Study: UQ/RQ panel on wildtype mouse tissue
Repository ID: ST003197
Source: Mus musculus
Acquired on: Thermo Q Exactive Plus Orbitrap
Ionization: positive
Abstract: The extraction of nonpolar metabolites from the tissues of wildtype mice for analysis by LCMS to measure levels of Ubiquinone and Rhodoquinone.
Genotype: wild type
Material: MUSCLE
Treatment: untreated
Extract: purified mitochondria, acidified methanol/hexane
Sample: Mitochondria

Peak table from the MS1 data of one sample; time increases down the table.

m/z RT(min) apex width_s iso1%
710.509 8.58 1.8e4 3 -
880.616 8.58 1.6e4 2 -
900.769 8.58 1.6e4 2 -
661.505 8.59 2.3e4 2 -
717.551 8.59 1.4e4 16 -
638.616 8.59 3.1e4 15 -
909.256 8.59 1.4e4 2 -
730.555 8.60 1.6e4 1 -
943.723 8.60 1.3e4 2 -
690.526 8.60 1.6e4 7 -
748.548 8.60 1.6e4 4 -
793.595 8.60 1.5e4 2 -
907.875 8.61 1.5e4 3 -
941.715 8.61 1.3e4 2 -
891.677 8.61 2.6e4 1 -
885.698 8.61 2.3e4 3 -
925.758 8.61 2.0e4 2 60
883.656 8.61 2.0e4 2 -
771.636 8.61 1.3e4 1 -
721.499 8.61 1.5e4 3 -
790.586 8.61 1.3e4 5 -
673.526 8.61 1.3e4 1 -
843.695 8.61 1.5e4 1 -
674.506 8.61 1.3e4 12 -
667.642 8.62 1.6e4 29 -
691.513 8.62 1.3e4 6 -
702.414 8.62 1.8e4 1 -
749.543 8.62 1.6e4 7 -
649.444 8.62 1.6e4 2 -
687.546 8.62 1.3e4 9 -
727.459 8.63 2.0e4 4 -
748.552 8.63 2.0e4 14 -
719.545 8.63 1.4e4 14 -
669.426 8.64 2.4e4 30 -
753.512 8.64 2.1e4 24 -
730.564 8.64 2.1e4 9 -
649.438 8.64 1.9e4 2 -
886.705 8.64 1.6e4 3 -
865.672 8.64 1.5e4 3 -
941.722 8.64 1.5e4 3 -
